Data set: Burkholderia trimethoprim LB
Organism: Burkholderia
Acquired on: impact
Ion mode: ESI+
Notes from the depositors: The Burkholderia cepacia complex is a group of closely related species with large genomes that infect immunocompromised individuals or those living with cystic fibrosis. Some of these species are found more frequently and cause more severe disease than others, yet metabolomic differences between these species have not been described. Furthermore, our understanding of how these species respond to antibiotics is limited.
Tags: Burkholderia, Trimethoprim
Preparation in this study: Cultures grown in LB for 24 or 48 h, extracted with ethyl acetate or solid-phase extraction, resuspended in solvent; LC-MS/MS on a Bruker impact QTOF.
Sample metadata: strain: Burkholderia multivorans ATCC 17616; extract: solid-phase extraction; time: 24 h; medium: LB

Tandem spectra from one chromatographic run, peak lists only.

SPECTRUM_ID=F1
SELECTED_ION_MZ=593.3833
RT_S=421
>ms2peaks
mz 70.0649 intensity 18
mz 86.0965 intensity 4
mz 130.0498 intensity 3
mz 147.0766 intensity 18
mz 183.1496 intensity 12
mz 211.1449 intensity 19
mz 212.1476 intensity 2
mz 227.1029 intensity 5
mz 229.1550 intensity 17
mz 230.1147 intensity 2
mz 244.1294 intensity 100
mz 245.1324 intensity 12
mz 254.1510 intensity 3
mz 308.1959 intensity 2
mz 310.2139 intensity 8
mz 324.2293 intensity 4
mz 421.2811 intensity 3
mz 423.2980 intensity 2
mz 439.2914 intensity 3
mz 440.2502 intensity 2
mz 520.3488 intensity 2
mz 593.3840 intensity 14
//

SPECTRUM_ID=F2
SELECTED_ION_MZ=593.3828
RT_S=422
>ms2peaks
mz 70.0648 intensity 20
mz 86.0965 intensity 5
mz 130.0503 intensity 4
mz 147.0765 intensity 18
mz 183.1492 intensity 11
mz 211.1445 intensity 21
mz 227.1029 intensity 5
mz 229.1548 intensity 11
mz 244.1295 intensity 100
mz 245.1322 intensity 12
mz 254.1503 intensity 2
mz 308.1977 intensity 3
mz 310.2124 intensity 9
mz 324.2285 intensity 4
mz 421.2813 intensity 3
mz 423.3001 intensity 3
mz 440.2505 intensity 3
mz 520.3504 intensity 2
mz 593.3831 intensity 13
//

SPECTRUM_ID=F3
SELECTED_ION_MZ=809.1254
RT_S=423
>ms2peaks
mz 70.0651 intensity 17
mz 86.0958 intensity 4
mz 101.0713 intensity 5
mz 197.1290 intensity 5
mz 215.1390 intensity 15
mz 229.1546 intensity 4
mz 230.1139 intensity 41
mz 231.1161 intensity 6
mz 245.1134 intensity 100
mz 246.1170 intensity 13
mz 342.1827 intensity 8
mz 455.2680 intensity 6
mz 566.3309 intensity 10
mz 583.3239 intensity 12
mz 584.3284 intensity 5
mz 611.3514 intensity 7
mz 799.4687 intensity 7
mz 799.9716 intensity 6
mz 806.4308 intensity 9
mz 806.9329 intensity 12
mz 807.4374 intensity 13
mz 809.1232 intensity 57
//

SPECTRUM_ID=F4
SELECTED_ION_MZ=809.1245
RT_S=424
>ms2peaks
mz 70.0648 intensity 17
mz 101.0706 intensity 5
mz 183.1491 intensity 5
mz 197.1288 intensity 5
mz 215.1389 intensity 11
mz 230.1132 intensity 50
mz 231.1162 intensity 7
mz 245.1133 intensity 100
mz 246.1158 intensity 13
mz 296.1967 intensity 5
mz 342.1812 intensity 7
mz 455.2666 intensity 6
mz 566.3290 intensity 8
mz 583.3243 intensity 12
mz 584.3279 intensity 5
mz 611.3535 intensity 5
mz 799.4661 intensity 5
mz 799.9705 intensity 6
mz 806.4305 intensity 7
mz 806.9305 intensity 7
mz 807.4344 intensity 8
mz 809.1223 intensity 43
//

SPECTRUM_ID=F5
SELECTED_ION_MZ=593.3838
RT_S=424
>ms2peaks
mz 70.0650 intensity 15
mz 86.0962 intensity 3
mz 130.0505 intensity 3
mz 147.0765 intensity 16
mz 183.1494 intensity 9
mz 211.1439 intensity 18
mz 227.1021 intensity 4
mz 229.1544 intensity 9
mz 244.1292 intensity 100
mz 245.1316 intensity 10
mz 308.1964 intensity 2
mz 310.2128 intensity 9
mz 324.2282 intensity 4
mz 421.2822 intensity 4
mz 423.2973 intensity 3
mz 520.3481 intensity 2
mz 593.3834 intensity 14
//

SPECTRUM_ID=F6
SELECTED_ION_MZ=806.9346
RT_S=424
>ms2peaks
mz 70.0647 intensity 20
mz 101.0706 intensity 5
mz 183.1486 intensity 5
mz 197.1281 intensity 5
mz 213.0871 intensity 4
mz 215.1393 intensity 12
mz 230.1137 intensity 74
mz 231.1166 intensity 9
mz 245.1134 intensity 100
mz 246.1166 intensity 10
mz 337.2236 intensity 4
mz 342.1815 intensity 8
mz 365.2179 intensity 5
mz 453.2448 intensity 5
mz 455.2661 intensity 6
mz 566.3287 intensity 9
mz 583.3245 intensity 15
mz 584.3268 intensity 4
mz 611.3532 intensity 8
mz 799.4685 intensity 7
mz 799.9682 intensity 7
mz 806.9327 intensity 18
//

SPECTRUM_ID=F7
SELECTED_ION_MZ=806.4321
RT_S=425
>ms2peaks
mz 70.0648 intensity 23
mz 183.1486 intensity 7
mz 197.1287 intensity 4
mz 211.1442 intensity 5
mz 213.0874 intensity 6
mz 215.1387 intensity 18
mz 230.1135 intensity 100
mz 231.1172 intensity 11
mz 245.1134 intensity 85
mz 246.1172 intensity 6
mz 296.1978 intensity 5
mz 337.2235 intensity 7
mz 342.1813 intensity 6
mz 365.2189 intensity 7
mz 455.2658 intensity 5
mz 566.3315 intensity 8
mz 583.3229 intensity 9
mz 594.3260 intensity 6
mz 611.3525 intensity 8
mz 799.4645 intensity 7
mz 799.9660 intensity 4
mz 806.4285 intensity 20
//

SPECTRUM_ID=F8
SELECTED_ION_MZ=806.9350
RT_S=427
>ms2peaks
mz 70.0650 intensity 12
mz 86.0963 intensity 3
mz 101.0707 intensity 4
mz 169.1334 intensity 4
mz 197.1287 intensity 4
mz 211.1434 intensity 3
mz 215.1392 intensity 12
mz 230.1134 intensity 41
mz 231.1168 intensity 5
mz 245.1132 intensity 100
mz 246.1170 intensity 9
mz 296.1964 intensity 5
mz 342.1806 intensity 8
mz 453.2452 intensity 4
mz 455.2649 intensity 5
mz 566.3289 intensity 10
mz 583.3242 intensity 10
mz 584.3240 intensity 5
mz 611.3506 intensity 5
mz 799.4658 intensity 7
mz 799.9687 intensity 6
mz 806.9313 intensity 11
//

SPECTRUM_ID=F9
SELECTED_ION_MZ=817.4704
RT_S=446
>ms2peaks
mz 70.0650 intensity 14
mz 183.1489 intensity 7
mz 211.1437 intensity 7
mz 229.1537 intensity 5
mz 230.1130 intensity 100
mz 231.1149 intensity 12
mz 337.2222 intensity 8
mz 473.2759 intensity 11
mz 809.4810 intensity 6
mz 809.9839 intensity 7
mz 817.4676 intensity 38
//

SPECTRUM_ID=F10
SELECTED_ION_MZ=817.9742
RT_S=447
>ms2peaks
mz 70.0645 intensity 15
mz 183.1492 intensity 13
mz 211.1445 intensity 10
mz 213.0876 intensity 5
mz 229.1558 intensity 6
mz 230.1134 intensity 100
mz 231.1175 intensity 11
mz 337.2225 intensity 7
mz 365.2177 intensity 5
mz 473.2758 intensity 14
mz 763.9305 intensity 7
mz 809.4836 intensity 7
mz 809.9842 intensity 5
mz 817.9712 intensity 39
//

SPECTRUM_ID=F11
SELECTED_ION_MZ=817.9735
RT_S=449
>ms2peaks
mz 70.0651 intensity 15
mz 86.0962 intensity 5
mz 183.1491 intensity 10
mz 211.1447 intensity 9
mz 213.0878 intensity 6
mz 229.1549 intensity 6
mz 230.1138 intensity 100
mz 231.1167 intensity 12
mz 473.2781 intensity 18
mz 763.9322 intensity 7
mz 809.4855 intensity 7
mz 809.9840 intensity 8
mz 817.9700 intensity 40
//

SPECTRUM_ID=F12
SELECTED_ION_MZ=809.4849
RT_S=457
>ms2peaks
mz 70.0649 intensity 6
mz 72.0806 intensity 4
mz 120.0805 intensity 4
mz 126.0551 intensity 3
mz 169.1334 intensity 3
mz 183.1495 intensity 3
mz 195.1144 intensity 3
mz 197.1284 intensity 3
mz 211.1448 intensity 4
mz 217.1338 intensity 4
mz 229.1559 intensity 5
mz 245.1273 intensity 8
mz 279.1680 intensity 3
mz 342.1836 intensity 6
mz 360.1920 intensity 3
mz 376.2226 intensity 9
mz 377.2258 intensity 3
mz 473.2755 intensity 100
mz 474.2794 intensity 29
mz 475.2811 intensity 5
mz 572.3416 intensity 4
mz 809.4804 intensity 36
//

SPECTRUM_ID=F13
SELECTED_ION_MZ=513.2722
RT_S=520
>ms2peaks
mz 123.0663 intensity 16
mz 223.1328 intensity 8
mz 230.1160 intensity 3
mz 245.1021 intensity 3
mz 261.0983 intensity 7
mz 275.1144 intensity 4
mz 291.1452 intensity 100
mz 292.1478 intensity 15
mz 513.2692 intensity 20
//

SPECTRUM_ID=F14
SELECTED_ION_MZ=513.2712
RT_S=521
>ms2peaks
mz 123.0667 intensity 22
mz 223.1331 intensity 10
mz 230.1160 intensity 4
mz 245.1025 intensity 4
mz 261.0983 intensity 6
mz 275.1143 intensity 5
mz 276.1220 intensity 3
mz 291.1452 intensity 100
mz 292.1484 intensity 14
mz 513.2689 intensity 16
//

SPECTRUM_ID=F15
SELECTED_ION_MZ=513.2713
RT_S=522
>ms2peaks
mz 123.0666 intensity 22
mz 181.0858 intensity 2
mz 223.1328 intensity 10
mz 230.1164 intensity 5
mz 245.1033 intensity 4
mz 258.1112 intensity 3
mz 261.0982 intensity 7
mz 275.1130 intensity 4
mz 276.1218 intensity 2
mz 291.1454 intensity 100
mz 292.1483 intensity 13
mz 513.2695 intensity 15
//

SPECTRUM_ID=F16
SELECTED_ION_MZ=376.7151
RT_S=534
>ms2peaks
mz 120.0804 intensity 29
mz 127.0861 intensity 21
mz 208.1440 intensity 26
mz 209.1279 intensity 84
mz 218.1277 intensity 30
mz 223.1318 intensity 54
mz 229.1546 intensity 25
mz 275.1745 intensity 39
mz 292.2006 intensity 100
mz 293.1878 intensity 45
mz 302.1854 intensity 73
//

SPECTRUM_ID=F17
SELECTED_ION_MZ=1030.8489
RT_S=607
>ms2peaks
mz 86.0964 intensity 6
mz 136.0754 intensity 8
mz 191.1026 intensity 17
mz 203.1026 intensity 9
mz 292.1502 intensity 13
mz 1000.8259 intensity 5
mz 1001.1632 intensity 7
mz 1001.4987 intensity 6
mz 1024.5104 intensity 4
mz 1030.8461 intensity 100
//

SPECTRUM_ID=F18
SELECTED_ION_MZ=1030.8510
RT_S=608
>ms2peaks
mz 86.0965 intensity 6
mz 136.0758 intensity 10
mz 191.1026 intensity 23
mz 203.1034 intensity 8
mz 292.1508 intensity 11
mz 1000.8263 intensity 6
mz 1001.1621 intensity 8
mz 1001.4995 intensity 6
mz 1024.8423 intensity 5
mz 1030.8458 intensity 100
//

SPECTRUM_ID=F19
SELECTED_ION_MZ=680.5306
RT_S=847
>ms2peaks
mz 231.1423 intensity 12
mz 350.2578 intensity 56
mz 350.7595 intensity 23
mz 351.2608 intensity 6
mz 353.2659 intensity 100
mz 354.2691 intensity 16
mz 387.2410 intensity 2
mz 515.3948 intensity 32
mz 515.8962 intensity 18
mz 516.3974 intensity 7
//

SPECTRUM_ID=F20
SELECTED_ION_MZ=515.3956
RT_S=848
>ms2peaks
mz 83.0853 intensity 3
mz 85.1011 intensity 3
mz 95.0852 intensity 4
mz 109.1010 intensity 3
mz 112.0275 intensity 30
mz 131.0012 intensity 13
mz 223.0494 intensity 20
mz 231.1432 intensity 38
mz 240.1481 intensity 6
mz 295.1946 intensity 17
mz 313.2058 intensity 12
mz 331.2160 intensity 6
mz 350.2576 intensity 100
mz 350.7591 intensity 37
mz 351.2605 intensity 9
mz 387.2433 intensity 16
mz 515.3945 intensity 34
//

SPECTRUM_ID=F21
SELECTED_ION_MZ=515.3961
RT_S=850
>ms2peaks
mz 71.0855 intensity 3
mz 85.1007 intensity 6
mz 95.0854 intensity 4
mz 112.0281 intensity 29
mz 121.0329 intensity 4
mz 131.0011 intensity 16
mz 223.0494 intensity 24
mz 231.1433 intensity 36
mz 240.1489 intensity 3
mz 295.1941 intensity 17
mz 313.2061 intensity 11
mz 313.2749 intensity 6
mz 331.2172 intensity 8
mz 350.2577 intensity 100
mz 350.7590 intensity 37
mz 351.2601 intensity 9
mz 387.2426 intensity 13
mz 515.3952 intensity 37
//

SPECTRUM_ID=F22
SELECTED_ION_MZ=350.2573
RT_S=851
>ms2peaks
mz 95.0857 intensity 9
mz 112.0287 intensity 12
mz 131.0018 intensity 40
mz 149.0124 intensity 7
mz 231.1420 intensity 12
mz 239.2367 intensity 15
mz 295.1939 intensity 22
mz 313.2057 intensity 17
mz 313.2746 intensity 19
mz 314.2758 intensity 9
mz 331.2153 intensity 11
mz 350.2578 intensity 100
//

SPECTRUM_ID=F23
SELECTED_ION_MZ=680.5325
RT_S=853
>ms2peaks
mz 231.1430 intensity 11
mz 350.2587 intensity 55
mz 350.7602 intensity 24
mz 351.2624 intensity 6
mz 353.2671 intensity 100
mz 354.2705 intensity 18
mz 387.2420 intensity 2
mz 515.3962 intensity 30
mz 515.8983 intensity 18
mz 516.3992 intensity 7
//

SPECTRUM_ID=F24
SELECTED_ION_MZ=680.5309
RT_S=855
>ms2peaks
mz 231.1433 intensity 10
mz 350.2581 intensity 47
mz 350.7605 intensity 19
mz 351.2612 intensity 6
mz 353.2662 intensity 100
mz 354.2699 intensity 15
mz 387.2408 intensity 2
mz 515.3948 intensity 28
mz 515.8966 intensity 19
mz 516.3970 intensity 5
//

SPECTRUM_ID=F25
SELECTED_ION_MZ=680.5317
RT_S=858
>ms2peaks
mz 231.1436 intensity 10
mz 350.2589 intensity 49
mz 350.7610 intensity 21
mz 351.2615 intensity 5
mz 353.2668 intensity 100
mz 354.2700 intensity 17
mz 387.2406 intensity 2
mz 515.3961 intensity 28
mz 515.8977 intensity 17
mz 516.3991 intensity 7
//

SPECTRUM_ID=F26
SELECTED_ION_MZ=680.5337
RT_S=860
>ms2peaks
mz 231.1429 intensity 11
mz 350.2580 intensity 54
mz 350.7602 intensity 22
mz 351.2607 intensity 6
mz 353.2661 intensity 100
mz 354.2695 intensity 16
mz 515.3953 intensity 26
mz 515.8974 intensity 18
mz 516.3981 intensity 6
//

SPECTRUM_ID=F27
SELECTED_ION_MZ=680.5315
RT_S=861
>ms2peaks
mz 231.1425 intensity 9
mz 350.2571 intensity 51
mz 350.7593 intensity 22
mz 351.2603 intensity 7
mz 353.2657 intensity 100
mz 354.2692 intensity 16
mz 387.2411 intensity 2
mz 515.3950 intensity 30
mz 515.8962 intensity 17
mz 516.3971 intensity 6
//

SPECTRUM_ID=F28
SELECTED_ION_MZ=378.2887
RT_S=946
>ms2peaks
mz 85.1011 intensity 16
mz 95.0852 intensity 13
mz 112.0279 intensity 19
mz 131.0018 intensity 42
mz 267.2674 intensity 31
mz 323.2249 intensity 16
mz 341.3053 intensity 46
mz 342.3083 intensity 19
mz 378.2886 intensity 100
//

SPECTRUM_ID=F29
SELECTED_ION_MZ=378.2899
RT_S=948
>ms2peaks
mz 112.0277 intensity 18
mz 131.0013 intensity 33
mz 267.2668 intensity 20
mz 323.2270 intensity 18
mz 341.2380 intensity 20
mz 341.3048 intensity 36
mz 376.2578 intensity 17
mz 378.2885 intensity 100
//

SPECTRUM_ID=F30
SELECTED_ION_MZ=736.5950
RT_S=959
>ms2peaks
mz 245.1593 intensity 2
mz 378.2903 intensity 19
mz 378.7915 intensity 9
mz 379.2947 intensity 2
mz 381.2980 intensity 100
mz 382.3017 intensity 18
mz 557.4434 intensity 14
mz 557.9451 intensity 10
mz 558.4452 intensity 4
//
